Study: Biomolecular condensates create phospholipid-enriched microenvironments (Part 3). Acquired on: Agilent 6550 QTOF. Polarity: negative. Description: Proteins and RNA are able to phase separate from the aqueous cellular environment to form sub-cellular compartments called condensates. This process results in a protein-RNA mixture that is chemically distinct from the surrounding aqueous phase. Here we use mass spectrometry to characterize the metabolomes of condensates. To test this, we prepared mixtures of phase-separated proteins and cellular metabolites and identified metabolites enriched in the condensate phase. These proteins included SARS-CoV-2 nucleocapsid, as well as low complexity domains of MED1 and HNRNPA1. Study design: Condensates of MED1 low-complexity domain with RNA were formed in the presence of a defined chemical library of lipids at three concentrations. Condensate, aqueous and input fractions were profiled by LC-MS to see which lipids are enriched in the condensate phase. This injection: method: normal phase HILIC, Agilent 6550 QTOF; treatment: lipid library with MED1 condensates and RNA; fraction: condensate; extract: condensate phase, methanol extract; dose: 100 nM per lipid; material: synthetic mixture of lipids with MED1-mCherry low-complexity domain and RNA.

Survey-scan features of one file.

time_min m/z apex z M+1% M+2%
26.19 957.183 1.4e4 - - -
26.19 168.029 7.5e3 - - -
26.20 641.152 1.7e4 - - -
26.20 350.052 1.6e4 - - -
26.20 176.999 1.0e4 - - -
26.20 162.043 9.3e3 - - -
26.20 102.006 9.0e3 - - -
26.20 231.139 8.5e3 - - -
26.20 143.035 6.7e3 - - -
26.22 131.071 1.6e4 - - -
26.22 936.204 8.3e3 - - -
26.22 139.998 6.5e3 - - -
26.24 209.154 1.1e4 - - -
26.24 203.946 7.9e3 - - -
26.25 341.009 1.3e4 - - -
26.27 287.033 8.6e3 - - -
26.29 226.992 1.5e4 - - -
26.29 55.018 9.4e3 - - -
26.29 230.988 8.6e3 - - -
26.32 118.024 1.6e4 - - -
26.32 339.017 9.0e3 - - -
26.34 130.994 1.8e4 - - -
26.34 235.161 1.3e4 - - -
26.35 335.045 1.4e4 - - -
26.35 34.968 7.9e3 - - -
26.37 212.981 1.2e4 - - -
26.37 180.991 1.0e4 - - -
26.37 328.084 9.0e3 - - -
26.37 115.004 7.9e3 - - -
26.40 303.054 1.5e4 - - -
26.40 633.186 1.3e4 - - -
26.42 650.101 7.9e3 - - -
26.42 254.995 7.6e3 - - -
26.43 132.036 1.1e4 - - -
26.43 308.194 1.1e4 - - -
26.43 197.022 9.4e3 - - -
26.45 332.041 1.0e4 - - -
26.47 239.033 1.7e4 - - -
26.50 129.092 1.4e4 - - -
26.50 326.991 1.2e4 - - -
26.50 196.026 8.0e3 - - -
26.52 100.012 9.0e3 - - -
26.52 222.019 8.5e3 - - -
26.52 157.061 7.7e3 - - -
26.54 431.090 9.0e3 - - -
26.55 383.206 1.2e4 - - -
26.55 287.037 9.2e3 - - -
26.57 120.035 1.4e4 - - -
26.57 275.056 1.1e4 - - -
26.57 347.168 9.2e3 - - -
26.60 289.031 9.1e3 - - -
26.62 161.020 8.5e3 - - -
26.62 208.032 7.9e3 - - -
26.63 231.049 1.2e4 - - -
26.63 205.024 9.7e3 - - -
26.67 230.987 8.5e3 - - -
26.68 103.023 1.8e4 - - -
26.68 159.939 1.5e4 - - -
26.68 185.155 1.3e4 - - -
26.68 259.079 8.9e3 - - -
26.68 420.110 8.3e3 - - -
26.70 288.034 1.2e4 - - -
26.70 145.014 1.0e4 - - -
26.70 202.999 9.6e3 - - -
26.72 113.989 9.5e3 - - -
26.73 55.018 1.1e4 - - -
26.73 165.020 9.4e3 - - -
26.75 933.242 1.2e4 - - -
26.75 132.014 1.0e4 - - -
26.77 142.995 1.2e4 - - -
26.77 87.008 9.8e3 - - -
26.77 351.042 9.5e3 - - -
26.78 187.096 9.7e3 - - -
26.78 347.168 9.7e3 - - -
26.78 421.105 9.4e3 - - -
26.80 628.139 8.8e3 - - -
26.85 187.063 1.1e4 - - -
26.85 463.117 9.8e3 - - -
26.86 326.996 1.1e4 - - -
26.86 145.014 9.8e3 - - -
26.86 176.999 9.8e3 - - -
26.88 464.115 8.3e3 - - -
26.90 153.013 9.7e3 - - -
26.90 276.168 9.7e3 - - -
26.90 406.094 9.0e3 - - -
26.93 192.031 2.6e4 - - -
27.01 103.023 1.8e4 - - -
27.03 197.081 1.3e4 - - -
27.03 155.071 1.2e4 - - -
27.05 431.090 9.9e3 - - -
27.05 339.181 9.8e3 - - -
27.05 153.012 9.2e3 - - -
27.06 145.014 1.0e4 - - -
27.08 309.034 1.2e4 - - -
27.08 115.076 1.1e4 - - -
27.08 202.999 9.8e3 - - -
27.08 223.011 9.6e3 - - -
27.10 87.009 1.0e4 - - -
27.10 942.212 9.2e3 - - -
27.13 193.011 1.8e4 - - -
